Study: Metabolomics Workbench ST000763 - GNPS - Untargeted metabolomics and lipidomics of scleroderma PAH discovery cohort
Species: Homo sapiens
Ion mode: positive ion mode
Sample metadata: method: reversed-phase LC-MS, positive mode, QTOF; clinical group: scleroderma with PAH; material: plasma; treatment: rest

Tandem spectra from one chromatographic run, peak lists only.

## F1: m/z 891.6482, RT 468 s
mz <- c(262.0514, 626.5834, 750.5756, 809.6513, 891.6567)
intensity <- c(37, 53, 142, 654, 999)

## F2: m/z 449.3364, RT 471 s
mz <- c(59.0636, 267.1456, 350.3460, 366.1840, 366.2191, 419.3209, 449.3366)
intensity <- c(481, 22, 114, 26, 52, 276, 999)

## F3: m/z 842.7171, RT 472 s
mz <- c(184.0728, 185.0754, 604.6077, 680.6597, 766.6573, 776.5931, 784.5836, 790.6051, 824.6883, 835.6674)
intensity <- c(608, 59, 68, 105, 105, 84, 999, 78, 120, 353)

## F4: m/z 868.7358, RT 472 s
mz <- c(184.0734, 792.6663, 810.6061, 835.6641, 838.6338, 868.7348)
intensity <- c(181, 47, 999, 45, 43, 343)

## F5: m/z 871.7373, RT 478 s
mz <- c(184.0733, 813.6833, 871.7312)
intensity <- c(138, 999, 183)

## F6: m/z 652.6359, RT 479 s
mz <- c(59.0633, 268.2619, 355.2812, 379.2740, 535.5244, 537.5236, 576.5673, 616.6205, 617.5572, 634.5811, 634.6046, 635.3732, 643.5413, 652.6337)
intensity <- c(83, 40, 35, 96, 9, 38, 59, 10, 132, 21, 113, 21, 62, 999)

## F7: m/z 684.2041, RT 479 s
mz <- c(147.0653, 207.0312, 221.0829, 267.0002, 281.0522, 341.0177, 355.0713, 400.9848, 429.0879, 684.2039)
intensity <- c(16, 22, 44, 23, 29, 167, 102, 25, 257, 999)

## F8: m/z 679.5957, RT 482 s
mz <- c(59.0633, 262.2509, 580.5927, 581.5494, 602.5885, 603.5864, 620.6111, 679.5986)
intensity <- c(355, 34, 61, 20, 79, 17, 14, 999)

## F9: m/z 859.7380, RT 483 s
mz <- c(184.0734, 801.6855, 859.7372)
intensity <- c(154, 999, 268)

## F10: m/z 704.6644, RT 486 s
mz <- c(59.0636, 184.0737, 185.0775, 369.3578, 589.5513, 617.4297, 628.6025, 687.5397, 704.6676)
intensity <- c(77, 215, 32, 9, 9, 10, 18, 11, 999)

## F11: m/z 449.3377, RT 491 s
mz <- c(59.0624, 350.3415, 410.3333, 419.3377, 420.3217, 428.8235, 449.3371)
intensity <- c(549, 56, 45, 34, 32, 39, 999)

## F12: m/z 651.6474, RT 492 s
mz <- c(59.0614, 252.2668, 264.2682, 369.3383, 379.3176, 413.2621, 534.5248, 552.5253, 552.5671, 564.3990, 593.5977, 616.4682, 616.5287, 633.6283, 634.6015, 651.6448)
intensity <- c(42, 15, 62, 29, 15, 15, 274, 86, 13, 49, 25, 19, 37, 135, 42, 999)

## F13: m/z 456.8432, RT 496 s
mz <- c(162.9438, 264.2687, 418.3228, 426.8177, 427.3262, 427.3639, 427.8325)
intensity <- c(126, 112, 211, 79, 999, 47, 330)

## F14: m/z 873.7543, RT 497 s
mz <- c(184.0729, 815.6999, 873.7546)
intensity <- c(136, 999, 189)

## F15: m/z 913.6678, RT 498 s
mz <- c(264.2651, 265.2703, 556.3459, 615.4120, 616.6304, 632.6375, 633.6331, 634.6415, 652.6458, 764.5596, 794.5632, 795.6905, 796.6944, 813.7040, 814.7044, 853.6507, 854.5941, 913.6672)
intensity <- c(8, 8, 23, 8, 11, 9, 22, 33, 7, 7, 13, 30, 127, 15, 62, 16, 11, 999)

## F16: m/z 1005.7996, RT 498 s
mz <- c(280.2637, 282.2803, 308.2958, 310.3111, 583.5095, 609.5290, 748.5406, 837.6663, 988.7740)
intensity <- c(46, 313, 182, 44, 141, 168, 51, 42, 999)

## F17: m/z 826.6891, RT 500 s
mz <- c(184.0729, 654.6143, 778.6105, 815.7007)
intensity <- c(368, 92, 230, 999)

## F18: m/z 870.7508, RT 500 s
mz <- c(59.0631, 184.0735, 264.2667, 614.6216, 632.6355, 650.6469, 778.6006, 794.6860, 812.6176, 812.6910, 837.6772, 838.6859, 852.7281, 867.9388, 870.7501)
intensity <- c(23, 32, 9, 8, 51, 9, 9, 108, 159, 34, 20, 17, 7, 9, 999)

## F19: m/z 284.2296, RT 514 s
mz <- c(84.0793, 84.0862, 88.1136, 100.1140, 114.0869, 114.9632, 133.0833, 140.1105, 141.0699, 141.1041, 154.0835, 157.1364, 159.1474, 161.0905, 171.0250, 183.1177, 185.1279, 197.1496, 201.1633, 211.1160, 225.1206, 239.1414, 239.2043, 242.1466, 242.1977, 266.1909, 267.1329, 284.2285)
intensity <- c(69, 49, 999, 81, 46, 92, 56, 51, 51, 57, 53, 54, 68, 55, 84, 138, 73, 60, 69, 47, 97, 222, 50, 50, 134, 70, 105, 695)

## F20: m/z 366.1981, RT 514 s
mz <- c(88.1125, 201.0433, 223.1032, 265.1318, 279.0959, 282.1827, 324.1492, 324.2028)
intensity <- c(377, 118, 180, 41, 999, 110, 45, 107)

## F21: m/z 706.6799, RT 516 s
mz <- c(59.0623, 88.1126, 184.0732, 243.2180, 333.2856, 339.2849, 367.3363, 385.3468, 407.3151, 436.2481, 579.5369, 591.5690, 607.6245, 629.5300, 630.6223, 647.5510, 671.5581, 671.6020, 689.5887, 706.6854)
intensity <- c(77, 21, 41, 23, 40, 38, 93, 494, 20, 20, 35, 51, 57, 134, 31, 66, 32, 25, 32, 999)

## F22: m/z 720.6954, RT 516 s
mz <- c(59.0643, 88.1176, 100.1164, 184.0729, 264.2766, 327.2918, 369.3545, 579.5338, 600.6163, 605.5438, 619.6177, 621.6180, 621.6552, 633.6499, 644.6479, 703.5712, 720.6989)
intensity <- c(72, 11, 24, 38, 13, 9, 43, 221, 10, 32, 115, 35, 26, 11, 44, 22, 999)

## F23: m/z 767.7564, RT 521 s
mz <- c(88.0778, 88.1127, 89.1156, 132.1420, 184.0726, 650.6700, 668.6376, 668.6718, 708.5286, 765.1791)
intensity <- c(76, 999, 134, 68, 85, 78, 118, 66, 53, 76)

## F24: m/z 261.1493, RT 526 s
mz <- c(54.9898, 98.9758, 99.9794, 140.0022, 140.9640, 141.0054, 141.0423, 158.9966, 159.0341, 160.0009, 160.0358, 177.0770, 180.9803, 200.0604, 201.0287, 201.0631, 202.9556, 219.1272, 220.0561, 220.0986, 242.9773)
intensity <- c(44, 999, 302, 286, 104, 303, 71, 151, 304, 216, 318, 42, 46, 59, 104, 263, 49, 63, 54, 61, 42)

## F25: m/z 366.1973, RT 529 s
mz <- c(88.1134, 201.0480, 265.1295, 279.0936, 283.1765, 313.2561, 331.2676)
intensity <- c(366, 85, 45, 999, 42, 67, 55)

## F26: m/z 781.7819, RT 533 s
mz <- c(102.1296, 132.1389, 146.9799, 184.0720, 185.0732, 222.0511, 223.0399, 224.0482, 466.2417, 475.3438, 476.3288, 576.5076, 597.4816, 598.4944, 598.5527, 664.6518, 682.6766, 716.5774, 721.4737, 722.4736, 722.4985, 722.5528, 728.5958, 743.4534, 746.6249, 764.6239, 781.7722)
intensity <- c(43, 971, 72, 275, 50, 48, 55, 62, 93, 47, 130, 98, 45, 474, 175, 140, 78, 51, 74, 395, 164, 283, 77, 49, 980, 61, 999)

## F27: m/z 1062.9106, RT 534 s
mz <- c(310.3124, 413.2672, 666.5834, 672.6245, 1045.8206, 1045.8524, 1062.9089)
intensity <- c(71, 74, 48, 999, 115, 183, 451)

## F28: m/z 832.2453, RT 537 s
mz <- c(184.0732, 221.0839, 266.9983, 281.0512, 341.0188, 355.0694, 415.0380, 429.0880, 503.1072, 577.1276, 649.5145, 773.5085, 815.2169, 832.2408)
intensity <- c(13, 36, 11, 67, 25, 221, 23, 35, 35, 16, 9, 9, 10, 999)

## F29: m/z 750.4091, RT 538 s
mz <- c(88.1128, 686.6415, 709.3815, 750.4053)
intensity <- c(90, 59, 999, 242)

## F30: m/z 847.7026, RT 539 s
mz <- c(184.0723, 760.5831, 789.6196, 847.6979)
intensity <- c(128, 461, 38, 999)

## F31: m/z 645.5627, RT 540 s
mz <- c(135.1169, 161.1340, 277.2196, 367.3368, 369.3534, 463.4027, 645.5645)
intensity <- c(40, 48, 89, 125, 986, 66, 999)

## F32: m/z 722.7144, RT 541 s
mz <- c(59.0629, 369.3562, 605.6394, 607.5662, 622.6506, 623.6530, 646.6241, 646.6532, 664.6683, 704.6912, 722.7139)
intensity <- c(106, 8, 7, 20, 8, 58, 7, 26, 6, 14, 999)

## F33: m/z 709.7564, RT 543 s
mz <- c(88.1136, 264.2688, 429.3765, 604.6427, 622.6520, 628.6411, 646.6530, 664.6584, 709.7530)
intensity <- c(246, 111, 31, 47, 239, 28, 678, 282, 999)

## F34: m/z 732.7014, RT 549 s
mz <- c(74.0980, 75.1013, 88.1131, 184.0723, 185.0776, 337.2426, 369.3524, 547.3373, 636.5389, 641.6520, 672.5826, 680.6115, 696.5826, 697.6047, 697.6628, 715.4797, 715.6553, 732.6986)
intensity <- c(71, 8, 81, 110, 8, 16, 12, 9, 6, 6, 12, 10, 51, 10, 5, 6, 5, 999)

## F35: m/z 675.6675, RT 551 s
mz <- c(360.3510, 638.5876, 640.6266, 641.6884, 642.0887, 642.2860, 642.4722, 642.6659, 642.8825, 658.6384, 675.6643)
intensity <- c(405, 44, 999, 78, 83, 121, 191, 210, 47, 81, 97)

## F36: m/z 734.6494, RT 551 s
mz <- c(88.1133, 124.9998, 184.0727, 283.2877, 337.2441, 367.3298, 369.3505, 369.3678, 385.0186, 551.4952, 551.5282, 593.5659, 609.2591, 609.2695, 639.2858, 696.5900, 716.6846, 717.4899)
intensity <- c(64, 48, 999, 48, 111, 48, 110, 69, 84, 50, 50, 70, 123, 88, 72, 123, 57, 57)

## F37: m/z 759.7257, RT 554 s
mz <- c(100.1126, 101.1155, 102.1293, 184.0727, 185.0761)
intensity <- c(195, 55, 56, 999, 121)

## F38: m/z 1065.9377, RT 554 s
mz <- c(149.0246, 167.0323, 184.0723, 261.1423, 279.1511, 282.2782, 308.2998, 310.3177, 391.2858, 408.3060, 436.3151, 640.6193, 640.6420, 641.5805, 643.6038, 675.6639, 783.5458, 948.8143, 1005.5353, 1005.7322, 1047.9044, 1048.8691)
intensity <- c(54, 46, 391, 72, 118, 194, 213, 94, 999, 149, 56, 194, 606, 67, 90, 246, 50, 127, 56, 56, 57, 928)

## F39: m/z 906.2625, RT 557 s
mz <- c(207.0327, 221.0844, 267.0003, 281.0514, 295.1038, 341.0190, 355.0710, 415.0378, 429.0895, 503.1092, 889.2308, 906.2614)
intensity <- c(10, 31, 7, 38, 12, 43, 112, 10, 163, 18, 12, 999)

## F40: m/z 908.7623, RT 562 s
mz <- c(184.0730, 311.2595, 587.4661, 595.4748, 597.4892, 599.5051, 601.5197, 623.5070, 625.5210, 873.6953, 891.7059)
intensity <- c(73, 45, 95, 51, 999, 400, 84, 45, 54, 40, 398)

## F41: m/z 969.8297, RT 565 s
mz <- c(184.0733, 685.5617, 713.5954, 882.7223, 909.6214, 969.8334)
intensity <- c(119, 14, 12, 11, 6, 999)

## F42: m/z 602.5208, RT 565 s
mz <- c(88.0775, 88.1133, 602.5216)
intensity <- c(51, 632, 999)

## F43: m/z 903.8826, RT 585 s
mz <- c(59.0631, 522.5294, 540.5414, 573.4968, 786.7603, 797.6671, 804.7797, 821.6698, 886.7660, 903.8841)
intensity <- c(45, 290, 70, 43, 164, 58, 999, 205, 65, 809)

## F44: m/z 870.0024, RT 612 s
mz <- c(88.1152, 184.0707, 250.2492, 317.2450, 554.5253, 572.4730, 572.5704, 572.5912, 576.5156, 587.5411, 599.5072, 602.5190, 768.5917, 782.5664, 851.7602)
intensity <- c(523, 131, 383, 345, 114, 116, 869, 348, 349, 352, 999, 832, 268, 745, 565)

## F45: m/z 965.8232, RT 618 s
mz <- c(59.0635, 880.7025, 880.7462, 883.7592, 929.7057, 929.7572, 930.8797, 962.7319, 965.8267)
intensity <- c(53, 7, 122, 13, 10, 45, 7, 5, 999)

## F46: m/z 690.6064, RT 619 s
mz <- c(369.3527, 370.3564, 371.3582, 690.6061)
intensity <- c(395, 999, 669, 568)

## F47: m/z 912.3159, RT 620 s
mz <- c(606.8508, 607.8559, 608.8619, 609.8682, 610.8734, 611.8826, 612.8868, 613.8948, 912.3181)
intensity <- c(20, 236, 269, 233, 182, 128, 73, 30, 999)

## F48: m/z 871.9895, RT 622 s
mz <- c(184.0778, 250.2567, 261.2226, 266.2854, 340.2921, 549.4940, 571.4927, 572.5773, 573.4827, 574.4881, 574.6035, 575.4971, 576.4951, 576.5131, 598.4865, 598.5884, 600.5016, 600.5997, 601.5236, 614.6210, 784.5575, 784.5906, 836.7407, 853.8459, 854.7272, 854.7562, 854.8298, 854.8649)
intensity <- c(163, 90, 133, 139, 70, 111, 204, 999, 273, 550, 91, 258, 152, 194, 410, 147, 155, 155, 210, 94, 186, 354, 82, 111, 495, 213, 83, 111)

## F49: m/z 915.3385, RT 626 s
mz <- c(593.5391, 601.5186, 602.5215, 609.8668, 610.8715, 611.8783, 612.8849, 613.8904, 615.5339, 616.5368, 617.5523, 618.5574, 632.6346, 634.6532, 896.8824, 915.3324)
intensity <- c(15, 38, 13, 24, 286, 296, 172, 64, 54, 22, 32, 14, 21, 17, 34, 999)

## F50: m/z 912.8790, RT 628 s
mz <- c(262.2529, 264.2699, 287.2358, 327.2885, 339.2860, 565.5181, 589.5188, 591.5351, 599.4995, 601.5161, 602.6284, 611.4996, 612.6132, 613.5049, 613.5320, 614.6252, 615.5344, 617.5400, 625.5211, 627.5402, 630.6187, 632.6346, 639.5377, 830.7197, 894.8654, 895.7720)
intensity <- c(52, 183, 48, 45, 42, 240, 132, 530, 162, 57, 47, 86, 44, 81, 116, 153, 203, 92, 128, 76, 263, 999, 70, 84, 433, 233)

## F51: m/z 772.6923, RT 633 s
mz <- c(83.0857, 100.1138, 184.0721, 343.1935, 344.1939, 369.3482, 370.3436, 772.6980)
intensity <- c(35, 322, 206, 81, 59, 20, 20, 999)
